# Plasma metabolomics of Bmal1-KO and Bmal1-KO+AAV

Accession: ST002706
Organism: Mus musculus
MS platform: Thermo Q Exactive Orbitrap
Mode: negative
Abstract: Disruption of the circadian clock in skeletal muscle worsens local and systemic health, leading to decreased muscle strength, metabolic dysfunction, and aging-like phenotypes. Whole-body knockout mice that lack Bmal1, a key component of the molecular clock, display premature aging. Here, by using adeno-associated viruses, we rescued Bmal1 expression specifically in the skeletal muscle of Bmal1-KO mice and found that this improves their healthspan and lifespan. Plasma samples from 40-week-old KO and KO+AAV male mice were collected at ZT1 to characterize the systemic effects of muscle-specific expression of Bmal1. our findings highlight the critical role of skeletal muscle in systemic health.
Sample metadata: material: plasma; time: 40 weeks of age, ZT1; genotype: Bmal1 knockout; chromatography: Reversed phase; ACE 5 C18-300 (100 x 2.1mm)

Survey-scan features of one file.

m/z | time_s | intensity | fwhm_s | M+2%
332.110 | 104 | 5.5e5 | 3 | -
238.048 | 104 | 2.4e5 | 4 | 30
285.071 | 104 | 1.5e5 | 3 | -
146.046 | 104 | 9.8e4 | 4 | -
202.072 | 104 | 4.7e5 | 3 | -
241.044 | 104 | 3.3e5 | 4 | -
248.077 | 104 | 2.0e5 | 4 | -
187.109 | 105 | 1.1e5 | 3 | -
346.055 | 105 | 8.6e5 | 4 | -
197.006 | 105 | 2.3e5 | 4 | -
241.033 | 105 | 2.1e5 | 4 | -
158.046 | 106 | 1.1e5 | 4 | -
310.096 | 106 | 2.6e5 | 3 | -
190.928 | 106 | 2.4e5 | 22 | -
220.065 | 106 | 9.3e4 | 3 | -
146.938 | 106 | 2.5e5 | 23 | -
173.020 | 107 | 1.4e5 | 3 | -
261.145 | 108 | 1.1e5 | 3 | -
91.028 | 108 | 9.4e4 | 5 | -
96.969 | 109 | 1.6e5 | 23 | -
184.022 | 109 | 1.6e5 | 4 | -
139.007 | 109 | 1.3e5 | 3 | -
115.004 | 109 | 1.1e5 | 5 | -
104.954 | 109 | 8.6e5 | 1 | -
71.013 | 109 | 5.4e5 | 1 | -
200.965 | 109 | 4.1e5 | 1 | -
124.007 | 109 | 3.7e5 | 1 | -
80.974 | 109 | 3.0e5 | 1 | -
170.944 | 109 | 2.7e5 | 1 | -
160.842 | 109 | 2.7e5 | 1 | -
118.931 | 109 | 2.5e5 | 1 | -
180.973 | 109 | 2.5e5 | 13 | -
162.839 | 109 | 2.4e5 | 1 | -
293.049 | 109 | 2.4e5 | 1 | -
128.960 | 109 | 2.1e5 | 1 | -
238.931 | 109 | 2.0e5 | 1 | -
145.062 | 109 | 2.0e5 | 1 | -
110.970 | 109 | 1.9e5 | 6 | -
149.045 | 109 | 1.7e5 | 1 | -
296.098 | 109 | 1.6e5 | 1 | -
82.971 | 109 | 1.6e5 | 1 | -
248.960 | 109 | 1.3e5 | 9 | -
126.905 | 109 | 9.6e4 | 1 | -
164.927 | 110 | 1.0e5 | 14 | -
171.041 | 110 | 2.5e5 | 3 | 5
198.936 | 111 | 1.0e5 | 22 | -
102.019 | 111 | 2.9e5 | 4 | -
228.049 | 112 | 2.4e5 | 5 | -
202.072 | 112 | 2.2e5 | 4 | -
171.027 | 112 | 5.5e5 | 3 | -
215.054 | 112 | 1.3e5 | 3 | -
174.956 | 113 | 8.1e5 | 22 | -
272.075 | 113 | 1.5e5 | 4 | -
174.002 | 114 | 1.4e5 | 5 | -
158.978 | 114 | 2.6e5 | 23 | -
247.130 | 114 | 1.6e5 | 4 | -
240.049 | 114 | 2.4e5 | 2 | -
138.020 | 115 | 3.4e5 | 2 | -
185.994 | 115 | 1.6e5 | 2 | -
165.005 | 115 | 3.6e5 | 2 | -
160.842 | 115 | 2.4e5 | 1 | -
162.839 | 115 | 2.2e5 | 1 | -
159.030 | 115 | 2.1e5 | 10 | -
196.022 | 115 | 9.1e5 | 2 | 1
279.059 | 115 | 1.2e5 | 2 | -
192.033 | 115 | 9.3e4 | 2 | -
224.979 | 116 | 2.7e5 | 2 | -
279.034 | 116 | 2.6e5 | 2 | -
302.996 | 116 | 1.2e5 | 2 | -
256.990 | 116 | 1.1e5 | 2 | -
318.045 | 116 | 7.5e5 | 2 | -
253.093 | 116 | 3.8e5 | 3 | -
90.027 | 116 | 4.1e5 | 8 | -
296.063 | 116 | 3.0e5 | 2 | -
236.012 | 116 | 1.3e5 | 2 | -
281.001 | 116 | 1.0e5 | 3 | -
508.055 | 116 | 9.3e4 | 1 | -
167.079 | 117 | 2.2e5 | 1 | -
379.011 | 117 | 1.4e5 | 2 | -
548.042 | 117 | 1.3e5 | 2 | -
264.988 | 117 | 4.0e5 | 5 | -
278.998 | 117 | 2.7e5 | 6 | -
459.112 | 117 | 1.7e5 | 5 | -
671.104 | 118 | 3.6e5 | 3 | -
556.997 | 118 | 1.5e5 | 3 | -
81.008 | 118 | 1.5e5 | 4 | -
96.020 | 118 | 1.4e5 | 4 | -
166.013 | 118 | 9.1e5 | 5 | -
503.078 | 118 | 6.7e5 | 2 | -
693.087 | 118 | 3.6e5 | 3 | -
525.058 | 118 | 7.5e5 | 4 | -
183.015 | 118 | 5.6e5 | 5 | -
335.690 | 118 | 1.6e5 | 2 | -
199.011 | 118 | 1.3e5 | 3 | -
124.015 | 118 | 9.1e5 | 4 | -
166.793 | 118 | 3.9e5 | 1 | -
541.023 | 118 | 2.6e5 | 4 | -
839.131 | 118 | 1.4e5 | 2 | -
373.005 | 119 | 4.8e5 | 5 | -
167.246 | 119 | 4.7e5 | 2 | -
229.021 | 119 | 3.3e5 | 3 | -
173.081 | 119 | 1.8e5 | 5 | -
923.146 | 119 | 1.1e5 | 2 | -
166.800 | 119 | 2.9e5 | 3 | -
334.420 | 119 | 1.3e5 | 2 | -
112.999 | 119 | 1.0e5 | 2 | -
526.060 | 119 | 1.7e5 | 4 | -
116.035 | 119 | 3.6e5 | 4 | -
372.024 | 119 | 2.6e5 | 3 | -
547.041 | 119 | 5.1e5 | 5 | -
403.023 | 119 | 1.0e5 | 5 | -
233.154 | 119 | 9.5e4 | 1 | -
419.000 | 120 | 2.1e5 | 6 | -
434.974 | 120 | 1.3e5 | 5 | -
425.018 | 120 | 1.7e5 | 2 | -
296.978 | 120 | 2.8e5 | 5 | -
379.012 | 120 | 1.4e5 | 3 | -
312.951 | 121 | 1.5e5 | 7 | -
381.030 | 121 | 2.7e5 | 3 | -
281.001 | 121 | 1.1e5 | 3 | -
224.979 | 121 | 2.7e5 | 4 | -
111.009 | 121 | 2.0e5 | 4 | -
302.996 | 121 | 1.4e5 | 3 | -
166.051 | 121 | 6.5e5 | 3 | -
279.034 | 121 | 2.8e5 | 3 | -
256.990 | 121 | 1.5e5 | 3 | -
96.969 | 121 | 1.3e5 | 3 | -
226.977 | 121 | 9.3e4 | 3 | -
96.960 | 122 | 2.4e5 | 24 | -
90.027 | 122 | 3.3e5 | 14 | -
160.842 | 123 | 1.8e5 | 3 | -
162.839 | 123 | 1.6e5 | 3 | -
207.931 | 123 | 9.9e4 | 13 | -
145.062 | 124 | 1.5e5 | 3 | -
78.985 | 124 | 2.4e5 | 3 | -
173.093 | 124 | 1.2e5 | 3 | -
218.994 | 124 | 4.8e5 | 3 | 4
165.005 | 124 | 3.5e5 | 12 | -
208.965 | 124 | 1.1e5 | 3 | -
146.939 | 124 | 2.5e5 | 13 | -
263.020 | 125 | 1.9e5 | 3 | -
313.065 | 125 | 2.0e5 | 29 | -
198.038 | 125 | 1.4e5 | 6 | -
137.035 | 126 | 2.7e5 | 3 | 3
131.035 | 126 | 1.8e5 | 10 | -
176.002 | 126 | 3.7e5 | 6 | 5
178.977 | 126 | 3.2e5 | 13 | -
158.978 | 126 | 2.9e5 | 13 | -
174.956 | 127 | 8.7e5 | 13 | -
157.012 | 127 | 6.5e5 | 13 | -
190.928 | 127 | 2.6e5 | 13 | -
201.038 | 127 | 2.2e5 | 6 | -
146.983 | 127 | 1.5e5 | 11 | 35
224.999 | 127 | 9.6e4 | 10 | -
174.002 | 127 | 1.3e5 | 10 | -
180.973 | 128 | 1.7e5 | 13 | -
125.022 | 128 | 1.5e5 | 4 | -
198.936 | 128 | 1.2e5 | 13 | -
169.048 | 128 | 1.0e5 | 3 | -
158.046 | 129 | 1.5e5 | 4 | -
160.842 | 131 | 1.8e5 | 3 | -
162.839 | 131 | 1.8e5 | 3 | 38
71.013 | 131 | 1.6e5 | 5 | -
182.991 | 131 | 5.9e5 | 4 | 1
215.033 | 131 | 1.1e5 | 12 | -
172.962 | 131 | 1.0e5 | 4 | -
129.019 | 132 | 7.4e5 | 4 | 1
229.046 | 133 | 9.4e4 | 4 | -
241.033 | 133 | 1.8e5 | 3 | -
96.969 | 133 | 1.6e5 | 12 | -
255.048 | 134 | 9.6e4 | 3 | -
217.020 | 134 | 9.8e4 | 5 | -
215.053 | 134 | 7.8e5 | 4 | 1
103.148 | 134 | 1.4e5 | 1 | -
102.932 | 134 | 9.8e4 | 2 | -
160.998 | 135 | 6.6e5 | 5 | 1
188.017 | 135 | 2.0e5 | 3 | -
293.050 | 135 | 1.4e5 | 4 | -
232.997 | 135 | 4.5e5 | 6 | -
283.103 | 135 | 1.7e5 | 3 | -
96.969 | 135 | 1.9e5 | 4 | -
297.056 | 135 | 4.5e5 | 4 | -
291.039 | 135 | 4.0e5 | 4 | -
90.027 | 135 | 3.4e5 | 45 | -
202.964 | 135 | 2.8e5 | 4 | -
245.043 | 135 | 2.4e5 | 4 | 9
259.998 | 135 | 1.9e5 | 3 | -
275.062 | 135 | 1.6e5 | 3 | 17
261.006 | 135 | 1.5e5 | 3 | -
349.081 | 135 | 9.9e4 | 2 | -
239.014 | 136 | 4.1e5 | 6 | -
162.996 | 136 | 2.3e5 | 5 | -
215.073 | 136 | 7.4e5 | 3 | -
214.077 | 136 | 1.8e5 | 3 | -
187.001 | 136 | 1.7e5 | 6 | -
184.000 | 136 | 9.7e4 | 4 | -
231.045 | 136 | 7.7e5 | 3 | -
217.119 | 136 | 9.8e4 | 2 | -
180.016 | 137 | 6.1e5 | 3 | 9
211.049 | 137 | 3.4e5 | 4 | -
248.003 | 137 | 1.3e5 | 3 | -
188.046 | 137 | 9.8e4 | 5 | -
333.051 | 137 | 1.8e5 | 3 | -
389.187 | 137 | 6.9e5 | 3 | -
256.116 | 137 | 4.2e5 | 4 | -
258.092 | 137 | 3.0e5 | 3 | -
191.013 | 137 | 2.9e5 | 3 | -
418.140 | 137 | 1.1e5 | 3 | -
306.167 | 137 | 1.0e5 | 2 | -
304.098 | 138 | 4.6e5 | 3 | -
219.008 | 138 | 3.3e5 | 3 | -
276.103 | 138 | 2.0e5 | 3 | -
293.034 | 138 | 2.0e5 | 4 | -
445.187 | 138 | 1.3e5 | 4 | -
213.047 | 138 | 1.1e5 | 3 | -
145.050 | 138 | 3.5e5 | 4 | -
318.087 | 138 | 1.2e5 | 3 | -
576.282 | 138 | 2.4e5 | 4 | -
220.939 | 138 | 1.9e5 | 8 | -
96.969 | 138 | 1.5e5 | 2 | -
160.061 | 138 | 2.0e5 | 3 | -
491.193 | 138 | 1.3e5 | 4 | -
128.072 | 138 | 1.2e5 | 5 | -
143.035 | 138 | 9.6e4 | 9 | -
547.328 | 138 | 8.0e5 | 4 | -
361.106 | 138 | 1.8e5 | 4 | 16
221.066 | 138 | 1.8e5 | 5 | -
283.163 | 139 | 2.3e5 | 4 | -
182.997 | 139 | 2.8e5 | 3 | -
462.240 | 139 | 5.3e5 | 3 | 4
260.045 | 139 | 3.2e5 | 5 | -
266.062 | 139 | 2.9e5 | 5 | -
276.017 | 139 | 2.8e5 | 6 | -
165.023 | 139 | 1.2e5 | 3 | -
222.991 | 139 | 1.2e5 | 4 | -
248.960 | 139 | 9.5e4 | 6 | -
244.067 | 139 | 1.4e5 | 5 | 13
357.177 | 139 | 1.4e5 | 4 | -
262.060 | 140 | 2.0e5 | 4 | 30
242.101 | 140 | 1.1e5 | 5 | -
272.088 | 140 | 8.3e5 | 4 | 2
159.030 | 140 | 6.1e5 | 29 | -
157.012 | 140 | 6.0e5 | 5 | -
226.083 | 140 | 5.2e5 | 4 | 2
169.050 | 140 | 4.3e5 | 3 | -
151.040 | 140 | 3.4e5 | 3 | -
180.973 | 140 | 2.2e5 | 6 | -
377.150 | 140 | 1.8e5 | 4 | -
102.957 | 140 | 1.7e5 | 6 | -
113.989 | 140 | 9.3e4 | 9 | -
202.108 | 140 | 1.0e5 | 4 | -
201.038 | 141 | 1.6e5 | 3 | -
174.956 | 141 | 5.6e5 | 6 | -
198.038 | 141 | 5.5e5 | 3 | -
216.099 | 141 | 5.0e5 | 4 | -
178.977 | 141 | 2.0e5 | 5 | -
242.064 | 141 | 1.5e5 | 2 | -
330.130 | 141 | 1.0e5 | 6 | -
256.080 | 142 | 2.3e5 | 2 | -
283.090 | 142 | 9.9e4 | 2 | -
88.040 | 142 | 4.2e5 | 3 | -
146.939 | 142 | 1.3e5 | 5 | -
147.066 | 142 | 3.5e5 | 3 | -
96.969 | 142 | 1.5e5 | 3 | -
190.928 | 142 | 1.3e5 | 4 | -
158.978 | 142 | 1.7e5 | 5 | 15
189.032 | 142 | 1.7e5 | 3 | -
160.842 | 143 | 1.9e5 | 1 | -
162.839 | 143 | 1.6e5 | 1 | -
236.969 | 143 | 1.5e5 | 6 | -
229.069 | 143 | 6.1e5 | 2 | -
247.073 | 143 | 2.0e5 | 2 | -
102.027 | 143 | 9.3e4 | 3 | -
77.054 | 143 | 2.4e5 | 3 | -
206.988 | 144 | 2.7e5 | 3 | -
270.059 | 144 | 1.5e5 | 3 | -
201.996 | 144 | 1.1e5 | 9 | -
265.030 | 144 | 1.5e5 | 2 | -
305.018 | 144 | 1.0e5 | 2 | -
229.033 | 144 | 1.3e5 | 4 | -
261.052 | 144 | 7.9e5 | 3 | -
120.038 | 144 | 3.3e5 | 3 | -
249.007 | 144 | 6.4e5 | 7 | 5
216.943 | 145 | 1.5e5 | 7 | -
200.972 | 145 | 1.4e5 | 7 | -
247.057 | 145 | 1.2e5 | 4 | -
300.991 | 146 | 3.9e5 | 6 | -
139.001 | 146 | 2.3e5 | 6 | -
165.005 | 146 | 1.1e5 | 6 | -
434.983 | 146 | 1.1e5 | 5 | -
397.036 | 146 | 8.2e5 | 4 | -
288.965 | 146 | 4.6e5 | 4 | 5
259.003 | 146 | 3.8e5 | 4 | -
294.973 | 146 | 2.0e5 | 5 | -
318.997 | 146 | 1.8e5 | 4 | -
310.947 | 146 | 1.7e5 | 5 | -
273.003 | 146 | 4.4e5 | 4 | -
391.019 | 146 | 3.7e5 | 4 | -
375.041 | 146 | 1.2e5 | 3 | -
287.957 | 146 | 2.2e5 | 4 | -
413.003 | 146 | 1.2e5 | 4 | -
419.018 | 146 | 1.0e5 | 4 | -
228.996 | 147 | 1.1e5 | 5 | -
377.040 | 148 | 1.1e5 | 2 | -
383.057 | 148 | 1.3e5 | 2 | -
245.024 | 149 | 2.0e5 | 3 | -
274.986 | 149 | 1.3e5 | 3 | -
117.153 | 149 | 1.1e5 | 2 | -
174.977 | 149 | 2.6e5 | 9 | -
265.030 | 149 | 2.7e5 | 3 | -
299.063 | 149 | 1.3e5 | 3 | -
181.036 | 150 | 8.2e5 | 4 | -
297.056 | 150 | 1.2e5 | 3 | -
291.039 | 150 | 1.2e5 | 3 | -
231.045 | 150 | 1.0e5 | 3 | -
168.030 | 150 | 1.2e5 | 4 | -
160.998 | 151 | 3.6e5 | 4 | 29
232.998 | 151 | 3.0e5 | 4 | -
215.073 | 151 | 1.8e5 | 4 | -
96.969 | 151 | 1.4e5 | 6 | -
160.842 | 151 | 1.4e5 | 2 | -
202.964 | 151 | 1.4e5 | 4 | -
162.839 | 151 | 1.2e5 | 2 | -
124.040 | 151 | 9.9e4 | 3 | -
239.015 | 152 | 1.6e5 | 4 | -
190.928 | 152 | 1.5e5 | 4 | -
146.938 | 152 | 1.7e5 | 4 | -
215.053 | 152 | 4.4e5 | 3 | -
188.017 | 152 | 2.0e5 | 2 | -
201.038 | 152 | 1.0e5 | 2 | -
256.116 | 153 | 1.0e5 | 4 | -
147.066 | 153 | 2.7e5 | 8 | -
208.137 | 153 | 2.4e5 | 3 | -
201.124 | 153 | 1.4e5 | 2 | -
140.150 | 153 | 8.2e5 | 2 | -
472.302 | 153 | 9.5e4 | 2 | -
145.062 | 154 | 4.2e5 | 3 | -
96.969 | 154 | 1.4e5 | 2 | -
139.144 | 154 | 9.5e4 | 2 | -
190.018 | 154 | 3.0e5 | 3 | 5
102.056 | 154 | 2.3e5 | 3 | -
557.391 | 154 | 1.7e5 | 2 | -
174.040 | 154 | 1.6e5 | 3 | -
253.044 | 155 | 2.3e5 | 4 | -
175.061 | 155 | 1.6e5 | 4 | -
491.193 | 155 | 1.4e5 | 6 | -
182.046 | 155 | 1.4e5 | 4 | -
361.106 | 155 | 2.6e5 | 6 | -
244.067 | 155 | 2.2e5 | 9 | -
162.077 | 155 | 1.5e5 | 5 | -
345.134 | 155 | 1.3e5 | 6 | -
160.061 | 155 | 1.2e5 | 5 | -
260.045 | 155 | 4.6e5 | 8 | -
266.062 | 155 | 4.4e5 | 8 | -
576.282 | 155 | 3.2e5 | 4 | -
220.939 | 155 | 2.4e5 | 9 | -
144.066 | 155 | 1.3e5 | 5 | -
300.083 | 155 | 1.2e5 | 4 | -
226.075 | 155 | 9.4e4 | 7 | -
445.187 | 155 | 9.4e4 | 5 | -
462.240 | 155 | 6.1e5 | 6 | 5
334.049 | 155 | 1.1e5 | 9 | -
92.928 | 156 | 6.3e5 | 1 | -
136.107 | 156 | 5.4e5 | 5 | -
94.925 | 156 | 4.7e5 | 1 | -
217.029 | 156 | 4.5e5 | 1 | -
102.956 | 156 | 4.2e5 | 8 | -
283.163 | 156 | 4.2e5 | 5 | -
225.061 | 156 | 3.7e5 | 1 | -
310.150 | 156 | 3.1e5 | 1 | -
188.046 | 156 | 1.9e5 | 6 | -
143.035 | 156 | 1.9e5 | 8 | -
119.035 | 156 | 1.6e5 | 5 | -
214.048 | 156 | 1.4e5 | 6 | -
104.954 | 156 | 1.3e5 | 8 | -
204.095 | 156 | 1.3e5 | 8 | -
351.151 | 156 | 1.3e5 | 7 | -
553.349 | 156 | 1.3e5 | 5 | -
377.150 | 156 | 2.3e5 | 7 | -
328.032 | 157 | 9.6e4 | 10 | -
276.017 | 157 | 3.5e5 | 9 | -
180.973 | 157 | 2.6e5 | 27 | -
118.981 | 157 | 1.5e5 | 4 | -
128.072 | 157 | 1.4e5 | 7 | -
96.969 | 157 | 1.5e5 | 5 | -
219.989 | 157 | 1.5e5 | 3 | -
111.009 | 158 | 1.0e5 | 5 | -
85.029 | 158 | 1.0e5 | 5 | -
151.026 | 159 | 3.5e5 | 4 | -
242.101 | 159 | 1.2e5 | 12 | -
129.019 | 159 | 8.4e5 | 6 | -
144.030 | 159 | 1.9e5 | 4 | -
240.018 | 159 | 9.7e4 | 4 | -
298.019 | 159 | 9.6e4 | 4 | 22
344.025 | 160 | 1.2e5 | 4 | 24
257.028 | 160 | 1.6e5 | 4 | -
174.017 | 160 | 1.0e5 | 4 | -
96.960 | 162 | 1.7e5 | 19 | -
215.054 | 164 | 1.0e5 | 11 | -
164.058 | 166 | 2.9e5 | 4 | -
